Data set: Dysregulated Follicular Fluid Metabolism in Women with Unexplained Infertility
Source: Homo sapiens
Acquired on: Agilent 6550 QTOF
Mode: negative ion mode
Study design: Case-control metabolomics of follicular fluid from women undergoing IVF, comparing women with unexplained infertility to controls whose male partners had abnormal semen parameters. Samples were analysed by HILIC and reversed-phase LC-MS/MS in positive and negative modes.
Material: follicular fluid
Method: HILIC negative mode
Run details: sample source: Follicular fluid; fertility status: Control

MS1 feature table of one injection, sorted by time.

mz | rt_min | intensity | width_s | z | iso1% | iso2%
732.0103 | 5.52 | 7.6e2 | 15 | - | - | -
774.0304 | 5.52 | 7.5e2 | 11 | - | - | -
115.0165 | 5.54 | 1.2e3 | 11 | - | - | -
714.0173 | 5.54 | 7.9e2 | 6 | - | - | -
864.0219 | 5.54 | 7.4e2 | 10 | - | - | -
177.0356 | 5.55 | 1.6e3 | 62 | - | - | -
429.2560 | 5.55 | 9.7e2 | 6 | - | - | -
126.9006 | 5.55 | 7.4e2 | 25 | - | - | -
298.8800 | 5.61 | 5.6e2 | 19 | - | - | -
698.9959 | 5.61 | 5.1e2 | 15 | - | - | -
249.9615 | 5.64 | 1.4e3 | 20 | - | - | -
444.8831 | 5.64 | 1.2e3 | 16 | - | - | -
714.8304 | 5.64 | 1.1e3 | 13 | - | - | -
636.8129 | 5.64 | 4.9e2 | 13 | - | - | -
724.8595 | 5.69 | 1.5e3 | 13 | - | - | -
646.8436 | 5.69 | 1.5e3 | 13 | - | - | -
648.9949 | 5.69 | 1.3e3 | 7 | - | - | -
376.8960 | 5.69 | 1.2e3 | 16 | - | - | -
602.9891 | 5.69 | 1.1e3 | 9 | - | - | -
117.0516 | 5.69 | 1.1e3 | 11 | - | - | -
792.8449 | 5.69 | 9.6e2 | 13 | - | - | -
580.8543 | 5.69 | 9.0e2 | 13 | - | - | -
860.8309 | 5.69 | 6.8e2 | 9 | - | - | -
432.8560 | 5.69 | 5.7e2 | 16 | - | - | -
850.7995 | 5.69 | 4.9e2 | 9 | - | - | -
481.0084 | 5.72 | 1.7e3 | 7 | - | - | -
336.0587 | 5.72 | 1.5e3 | 9 | - | - | -
467.0145 | 5.72 | 1.3e3 | 7 | - | - | -
513.0197 | 5.72 | 1.1e3 | 11 | - | - | -
512.8694 | 5.72 | 1.0e3 | 13 | - | - | -
296.8834 | 5.72 | 9.4e2 | 21 | - | - | -
441.9750 | 5.72 | 8.4e2 | 7 | - | - | -
782.8168 | 5.72 | 7.0e2 | 11 | - | - | -
228.8970 | 5.72 | 6.5e2 | 19 | - | - | -
502.9919 | 5.72 | 6.2e2 | 18 | - | - | -
172.9367 | 5.72 | 5.9e2 | 17 | - | - | -
500.8419 | 5.74 | 5.1e2 | 11 | - | - | -
170.9395 | 5.76 | 1.1e3 | 19 | - | - | -
364.8692 | 5.79 | 7.5e2 | 16 | - | - | -
811.0267 | 5.83 | 4.7e2 | 11 | - | - | -
785.0227 | 5.87 | 5.4e2 | 14 | - | - | -
898.0092 | 5.87 | 5.4e2 | 15 | - | - | -
817.0021 | 5.87 | 5.3e2 | 15 | - | - | -
810.0170 | 5.87 | 4.9e2 | 13 | - | - | -
730.0293 | 5.87 | 4.6e2 | 11 | - | - | -
803.0170 | 5.89 | 7.6e2 | 15 | - | - | -
727.0152 | 5.89 | 5.6e2 | 12 | - | - | -
763.0152 | 5.90 | 6.2e2 | 11 | - | - | -
253.0146 | 5.92 | 7.7e2 | 4 | - | - | -
738.0242 | 5.92 | 5.9e2 | 6 | - | - | -
857.0060 | 5.92 | 5.7e2 | 14 | - | - | -
811.0068 | 5.92 | 5.3e2 | 6 | - | - | -
198.0689 | 5.94 | 1.5e3 | 7 | - | - | -
125.8954 | 5.94 | 1.2e3 | 45 | - | - | -
795.0055 | 5.94 | 7.4e2 | 14 | - | - | -
609.5422 | 5.94 | 6.5e2 | 5 | - | - | -
617.0096 | 5.94 | 4.7e2 | 9 | - | - | -
193.0481 | 5.95 | 1.7e3 | 9 | - | - | -
619.2768 | 5.95 | 1.6e3 | 6 | 1 | 45 | -
975.0259 | 5.95 | 7.4e2 | 25 | - | - | -
220.0578 | 5.95 | 7.0e2 | 5 | - | - | -
894.0382 | 5.95 | 6.7e2 | 11 | - | - | -
249.9678 | 5.95 | 6.2e2 | 11 | - | - | -
157.0071 | 5.95 | 5.4e2 | 10 | - | - | -
944.0194 | 5.95 | 4.8e2 | 4 | - | - | -
457.2285 | 5.97 | 1.3e3 | 4 | - | - | -
291.0941 | 5.97 | 1.2e3 | 9 | - | - | -
119.0140 | 5.97 | 1.1e3 | 6 | - | - | -
154.9909 | 5.97 | 1.0e3 | 23 | - | - | -
429.2587 | 5.97 | 9.1e2 | 8 | - | - | -
419.1439 | 5.97 | 8.2e2 | 19 | - | - | -
144.9637 | 5.97 | 7.9e2 | 7 | - | - | -
245.0899 | 5.97 | 7.2e2 | 5 | - | - | -
372.0329 | 5.97 | 7.2e2 | 10 | - | - | -
297.0194 | 5.97 | 7.1e2 | 21 | - | - | -
457.2896 | 5.97 | 6.9e2 | 9 | - | - | -
697.0081 | 5.97 | 6.4e2 | 25 | - | - | -
174.0526 | 5.97 | 6.1e2 | 4 | - | - | -
775.0068 | 5.97 | 5.9e2 | 5 | - | - | -
927.0060 | 5.97 | 5.7e2 | 17 | - | - | -
820.0127 | 5.97 | 5.1e2 | 24 | - | - | -
607.0110 | 5.97 | 4.9e2 | 15 | - | - | -
413.1052 | 5.97 | 4.6e2 | 5 | - | - | -
196.9987 | 5.99 | 1.1e3 | 4 | - | - | -
843.0254 | 5.99 | 8.3e2 | 9 | - | - | -
980.0273 | 5.99 | 8.1e2 | 18 | - | - | -
362.1303 | 5.99 | 7.9e2 | 8 | - | - | -
931.0205 | 5.99 | 6.6e2 | 5 | - | - | -
209.0732 | 5.99 | 6.4e2 | 7 | - | - | -
339.1923 | 5.99 | 6.3e2 | 13 | - | - | -
162.9972 | 5.99 | 5.9e2 | 38 | - | - | -
115.0169 | 6.00 | 1.2e3 | 9 | - | - | -
137.0292 | 6.00 | 8.6e2 | 32 | - | - | -
427.2773 | 6.00 | 8.2e2 | 7 | - | - | -
785.0120 | 6.00 | 7.1e2 | 16 | - | - | -
881.0083 | 6.00 | 6.7e2 | 15 | - | - | -
751.0065 | 6.00 | 6.6e2 | 25 | - | - | -
908.0168 | 6.00 | 6.2e2 | 25 | - | - | -
951.0220 | 6.04 | 9.4e2 | 32 | 1 | 78 | 71
987.0380 | 6.04 | 8.7e2 | 17 | 1 | 91 | -
857.0237 | 6.04 | 8.4e2 | 22 | - | - | -
941.0298 | 6.04 | 7.9e2 | 40 | - | - | -
863.0298 | 6.04 | 7.5e2 | 16 | - | - | -
799.0042 | 6.04 | 7.2e2 | 11 | - | - | -
779.0118 | 6.04 | 7.0e2 | 47 | - | - | -
717.0098 | 6.04 | 6.2e2 | 25 | - | - | -
737.0183 | 6.04 | 6.1e2 | 30 | - | - | -
675.0142 | 6.04 | 5.5e2 | 17 | - | - | -
643.0102 | 6.04 | 5.4e2 | 37 | - | - | -
111.0049 | 6.08 | 1.1e3 | 28 | - | - | -
901.0263 | 6.08 | 9.6e2 | 32 | - | - | -
860.0230 | 6.08 | 9.1e2 | 25 | - | - | -
853.0251 | 6.08 | 9.0e2 | 24 | - | - | -
966.0216 | 6.08 | 8.9e2 | 25 | - | - | -
693.0112 | 6.08 | 8.9e2 | 27 | - | - | -
921.0348 | 6.08 | 8.9e2 | 25 | - | - | -
832.0251 | 6.08 | 8.7e2 | 12 | - | - | -
955.0312 | 6.08 | 8.7e2 | 20 | 1 | 81 | -
801.0238 | 6.08 | 8.6e2 | 26 | - | - | -
880.0403 | 6.08 | 8.5e2 | 24 | - | - | -
761.0209 | 6.08 | 8.4e2 | 25 | - | - | -
793.0077 | 6.08 | 8.2e2 | 18 | - | - | -
946.0312 | 6.08 | 7.9e2 | 19 | 1 | 95 | 83
837.0281 | 6.08 | 7.9e2 | 30 | - | - | -
851.0339 | 6.08 | 7.8e2 | 14 | - | - | -
826.0354 | 6.08 | 7.6e2 | 12 | - | - | -
954.0332 | 6.08 | 7.5e2 | 28 | - | - | -
841.0288 | 6.08 | 7.4e2 | 25 | - | - | -
874.0325 | 6.08 | 7.4e2 | 17 | - | - | -
733.0190 | 6.08 | 7.2e2 | 23 | - | - | -
934.0236 | 6.08 | 7.2e2 | 30 | - | - | -
920.0187 | 6.08 | 7.1e2 | 27 | - | - | -
755.0189 | 6.08 | 7.1e2 | 30 | - | - | -
679.0119 | 6.08 | 7.0e2 | 27 | - | - | -
983.0222 | 6.08 | 7.0e2 | 34 | - | - | -
671.0211 | 6.08 | 6.9e2 | 24 | - | - | -
663.0073 | 6.08 | 6.8e2 | 15 | - | - | -
938.0236 | 6.08 | 6.8e2 | 26 | - | - | -
647.0086 | 6.08 | 6.7e2 | 21 | - | - | -
683.0100 | 6.08 | 6.7e2 | 31 | - | - | -
974.0458 | 6.08 | 6.7e2 | 19 | - | - | -
703.0118 | 6.08 | 6.7e2 | 37 | - | - | -
655.0130 | 6.08 | 6.7e2 | 27 | - | - | -
735.0188 | 6.08 | 6.7e2 | 25 | - | - | -
932.0277 | 6.08 | 6.7e2 | 33 | - | - | -
799.0251 | 6.08 | 6.6e2 | 20 | - | - | -
808.0231 | 6.08 | 6.6e2 | 16 | - | - | -
766.0268 | 6.08 | 6.5e2 | 23 | - | - | -
944.0414 | 6.08 | 6.3e2 | 10 | - | - | -
667.0220 | 6.08 | 6.1e2 | 12 | - | - | -
729.0102 | 6.08 | 6.0e2 | 11 | - | - | -
758.0297 | 6.08 | 5.9e2 | 14 | - | - | -
760.0191 | 6.08 | 5.8e2 | 21 | - | - | -
770.0116 | 6.08 | 5.8e2 | 14 | - | - | -
780.0176 | 6.08 | 5.8e2 | 23 | - | - | -
912.0269 | 6.08 | 5.7e2 | 14 | - | - | -
798.0246 | 6.08 | 5.3e2 | 23 | - | - | -
412.2974 | 6.13 | 1.1e3 | 9 | - | - | -
881.0239 | 6.13 | 9.1e2 | 20 | - | - | -
967.0325 | 6.13 | 8.8e2 | 17 | 1 | 86 | -
961.0225 | 6.13 | 8.6e2 | 19 | 1 | 92 | -
979.0336 | 6.13 | 8.3e2 | 25 | - | - | -
802.0153 | 6.13 | 8.1e2 | 29 | - | - | -
930.0422 | 6.13 | 8.0e2 | 24 | - | - | -
965.0354 | 6.13 | 7.9e2 | 27 | - | - | -
883.0256 | 6.13 | 7.9e2 | 30 | - | - | -
893.0194 | 6.13 | 7.9e2 | 26 | - | - | -
815.0179 | 6.13 | 7.7e2 | 33 | - | - | -
821.0223 | 6.13 | 7.6e2 | 29 | - | - | -
993.0324 | 6.13 | 7.6e2 | 36 | 1 | 83 | 108
999.0345 | 6.13 | 7.5e2 | 17 | - | - | -
818.0236 | 6.13 | 7.5e2 | 17 | - | - | -
929.0448 | 6.13 | 7.4e2 | 17 | - | - | -
725.0120 | 6.13 | 7.4e2 | 26 | - | - | -
817.0263 | 6.13 | 7.3e2 | 18 | - | - | -
986.0349 | 6.13 | 7.3e2 | 23 | - | - | -
130.9878 | 6.13 | 7.2e2 | 23 | - | - | -
771.0201 | 6.13 | 7.2e2 | 26 | - | - | -
723.0219 | 6.13 | 7.0e2 | 28 | - | - | -
871.0258 | 6.13 | 7.0e2 | 32 | - | - | -
846.0256 | 6.13 | 7.0e2 | 22 | - | - | -
982.0508 | 6.13 | 6.9e2 | 18 | - | - | -
918.0294 | 6.13 | 6.8e2 | 17 | - | - | -
711.0122 | 6.13 | 6.7e2 | 15 | - | - | -
695.0152 | 6.13 | 6.6e2 | 21 | - | - | -
992.0413 | 6.13 | 6.6e2 | 20 | - | - | -
681.0018 | 6.13 | 6.6e2 | 18 | - | - | -
964.0344 | 6.13 | 6.5e2 | 26 | - | - | -
796.0261 | 6.13 | 6.5e2 | 38 | - | - | -
872.0289 | 6.13 | 6.4e2 | 21 | - | - | -
173.0042 | 6.13 | 6.4e2 | 15 | - | - | -
758.0161 | 6.13 | 6.2e2 | 18 | - | - | -
599.0075 | 6.13 | 6.2e2 | 15 | - | - | -
811.0335 | 6.13 | 6.2e2 | 21 | - | - | -
103.9170 | 6.13 | 6.1e2 | 18 | - | - | -
764.9973 | 6.13 | 6.1e2 | 22 | - | - | -
649.0088 | 6.13 | 6.0e2 | 22 | - | - | -
950.0352 | 6.13 | 6.0e2 | 16 | - | - | -
970.0350 | 6.13 | 5.9e2 | 19 | - | - | -
756.0199 | 6.13 | 5.9e2 | 26 | - | - | -
